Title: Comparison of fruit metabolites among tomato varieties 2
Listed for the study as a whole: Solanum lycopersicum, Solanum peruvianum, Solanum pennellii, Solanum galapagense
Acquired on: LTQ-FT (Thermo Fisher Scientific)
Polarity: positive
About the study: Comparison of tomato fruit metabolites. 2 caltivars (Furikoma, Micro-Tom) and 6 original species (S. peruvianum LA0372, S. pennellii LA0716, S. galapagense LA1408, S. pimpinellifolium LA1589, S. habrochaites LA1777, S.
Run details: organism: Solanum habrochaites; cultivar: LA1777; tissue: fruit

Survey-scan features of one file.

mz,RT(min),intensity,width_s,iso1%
783.555,51.47,3.2e4,39,-
309.998,51.47,2.6e4,29,-
714.493,51.47,2.0e4,60,-
237.188,51.47,9.5e3,12,-
1390.782,51.47,7.5e3,20,-
377.046,51.47,6.6e3,12,-
379.044,51.50,7.1e3,63,-
608.270,51.50,5.9e3,16,-
607.294,51.56,1.8e4,42,-
382.029,51.56,1.5e4,12,-
818.918,51.56,1.1e4,18,-
742.545,51.62,2.6e4,52,-
472.308,51.62,1.4e4,30,-
380.038,51.67,1.1e4,33,-
540.932,51.67,5.9e3,16,-
759.593,51.73,8.5e3,23,-
784.596,51.73,5.5e3,12,-
1032.601,51.76,3.4e4,9,-
309.999,51.76,2.7e4,17,-
513.396,51.76,1.5e4,50,-
540.939,51.76,1.3e4,30,-
810.885,51.76,8.0e3,23,-
424.332,51.79,7.0e3,10,-
381.032,51.79,4.3e3,12,-
1032.609,51.96,5.2e4,27,85
1392.863,51.96,1.2e4,38,-
378.020,51.96,8.0e3,14,-
416.318,51.99,1.9e4,12,-
609.241,51.99,9.5e3,29,-
804.558,52.02,2.8e4,10,-
609.301,52.02,2.7e4,26,-
1103.714,52.02,1.1e4,26,-
469.348,52.02,7.4e3,17,-
308.001,52.05,3.5e4,26,-
780.559,52.05,1.5e4,20,-
615.502,52.05,1.3e4,26,-
758.589,52.05,1.2e4,46,-
311.996,52.05,1.1e4,29,-
376.050,52.05,7.4e3,39,-
761.575,52.05,7.2e3,33,-
1094.864,52.07,5.7e4,15,64
610.274,52.07,4.0e4,15,22
309.999,52.07,2.9e4,17,-
758.555,52.07,2.5e4,65,-
1141.667,52.07,2.3e4,211,-
540.604,52.07,1.3e4,54,-
1390.778,52.07,1.2e4,28,-
1101.659,52.07,9.3e3,35,-
811.404,52.07,7.1e3,17,-
1390.858,52.10,4.4e4,22,65
1368.874,52.10,1.8e4,7,-
956.638,52.10,1.5e4,15,-
378.040,52.13,5.7e4,94,12
376.043,52.13,5.4e4,476,-
607.267,52.13,2.9e4,158,-
379.035,52.13,1.6e4,82,-
377.038,52.13,1.4e4,55,-
818.416,52.13,1.1e4,14,118
609.312,52.13,9.3e3,105,-
376.023,52.19,7.1e3,79,-
610.305,52.19,6.3e3,44,-
610.300,52.22,1.3e4,22,-
810.437,52.30,8.4e3,62,-
378.020,52.30,6.6e3,39,-
309.998,52.33,2.4e4,11,-
266.233,52.33,1.2e4,63,-
783.592,52.36,1.3e4,16,-
743.545,52.36,1.1e4,17,-
715.497,52.36,4.4e3,9,-
1391.783,52.39,8.0e3,14,-
541.283,52.45,1.4e4,12,-
311.996,52.45,1.1e4,64,-
553.263,52.45,1.1e4,21,-
810.383,52.45,8.9e3,25,69
782.552,52.51,5.1e4,19,-
309.998,52.54,2.7e4,41,-
376.050,52.54,5.9e3,25,-
410.762,52.57,7.1e3,14,-
742.543,52.60,1.3e4,23,-
1139.618,52.72,1.5e4,21,-
432.312,52.72,1.3e4,19,-
714.494,52.72,6.0e3,32,-
642.534,52.74,1.7e4,30,-
783.592,52.74,1.2e4,7,-
381.032,52.74,6.0e3,25,-
1140.665,52.77,5.3e4,441,-
780.556,52.77,8.3e3,9,-
540.603,52.77,7.7e3,25,-
1119.688,52.77,5.5e3,29,-
818.416,52.80,1.2e4,19,-
1253.540,52.80,1.2e4,26,-
1101.661,52.80,1.0e4,14,-
376.023,52.80,6.5e3,28,-
309.995,52.80,6.0e3,12,-
1125.648,52.86,7.6e3,79,-
308.001,52.95,2.6e4,21,-
266.233,52.95,1.1e4,68,-
760.573,52.95,7.5e3,14,-
469.348,52.95,7.4e3,118,-
810.884,52.98,7.7e3,13,-
378.020,52.98,5.9e3,79,-
1123.721,53.01,1.3e4,38,-
610.297,53.01,1.2e4,41,-
592.495,53.01,1.1e4,13,-
377.051,53.04,3.9e3,13,-
308.001,53.07,2.2e4,22,-
382.030,53.07,1.6e4,70,-
818.918,53.07,1.1e4,83,-
297.291,53.07,8.9e3,7,-
394.320,53.07,7.9e3,14,-
1118.684,53.07,7.0e3,32,-
825.561,53.10,1.1e4,20,-
1142.665,53.10,9.6e3,34,-
540.939,53.10,7.2e3,40,-
1226.803,53.16,7.8e3,20,-
249.206,53.16,7.0e3,20,-
381.036,53.19,2.1e4,22,-
824.557,53.19,2.1e4,20,-
610.262,53.19,6.8e3,18,-
608.269,53.19,5.4e3,22,-
610.304,53.19,5.3e3,31,-
307.996,53.19,4.0e3,20,-
1140.621,53.28,5.2e3,22,-
1140.701,53.31,5.3e3,14,-
810.452,53.31,4.6e3,9,-
470.359,53.34,1.4e4,84,-
408.369,53.34,7.6e3,13,-
309.998,53.40,2.2e4,9,-
1126.694,53.40,1.2e4,54,-
378.047,53.40,5.8e3,20,-
235.229,53.40,5.2e3,14,-
794.582,53.46,3.2e4,27,54
1124.647,53.49,2.1e4,74,-
615.500,53.49,1.4e4,25,-
539.626,53.49,9.4e3,16,-
1119.686,53.49,8.5e3,27,-
382.025,53.49,5.8e3,11,-
777.555,53.52,1.1e4,20,-
1124.724,53.52,7.9e3,50,-
810.900,53.55,1.3e4,94,62
379.035,53.55,1.1e4,14,-
380.042,53.55,6.6e3,111,-
378.039,53.58,4.2e4,49,-
381.036,53.61,2.3e4,27,-
308.001,53.61,2.2e4,43,-
309.998,53.64,2.3e4,34,-
540.604,53.64,8.7e3,56,-
235.133,53.64,4.4e3,16,-
553.597,53.67,1.1e4,55,-
1123.743,53.67,5.6e3,31,-
810.384,53.70,7.4e3,31,-
282.279,53.73,1.6e4,7,-
311.995,53.73,8.0e3,18,-
810.437,53.76,6.2e3,11,118
1123.644,53.79,2.7e4,90,-
610.217,53.79,6.2e3,27,-
236.178,53.79,5.9e3,16,-
1133.753,53.82,5.8e3,9,-
1101.662,53.82,5.7e3,29,-
570.828,53.85,8.4e3,29,-
376.043,53.88,3.7e4,25,-
1103.707,53.88,7.6e3,22,-
758.555,53.88,4.5e3,14,-
818.417,53.91,1.5e4,9,-
1125.692,53.94,3.6e4,183,-
381.036,53.94,2.0e4,34,-
650.539,53.94,1.0e4,38,-
415.449,53.94,8.0e3,16,-
249.206,53.94,7.9e3,20,-
376.023,53.94,5.0e3,52,-
612.210,54.00,4.3e3,14,-
609.240,54.03,6.6e3,31,-
783.544,54.06,8.1e3,23,-
643.590,54.09,5.9e3,23,-
760.572,54.09,4.5e3,14,-
266.233,54.12,1.1e4,51,-
308.001,54.18,2.3e4,22,-
610.297,54.18,1.4e4,38,-
1124.724,54.18,6.9e3,16,-
810.437,54.18,5.1e3,20,-
964.628,54.24,1.5e4,7,-
378.040,54.27,4.2e4,47,-
1140.620,54.27,7.4e3,25,-
376.023,54.30,5.3e3,34,-
1125.651,54.33,1.1e4,19,-
1142.667,54.33,8.5e3,20,-
1101.663,54.33,6.9e3,11,-
540.605,54.33,5.1e3,13,-
782.553,54.36,2.1e4,58,-
540.602,54.36,6.6e3,40,-
381.036,54.42,1.9e4,13,-
714.493,54.49,3.2e3,14,-
397.267,54.55,1.6e4,12,-
760.572,54.55,6.3e3,12,-
376.050,54.55,4.1e3,15,-
1322.838,54.62,1.2e4,29,-
736.539,54.62,1.0e4,31,-
1118.687,54.62,7.1e3,25,-
1120.738,54.62,6.9e3,29,-
1123.751,54.62,6.2e3,34,-
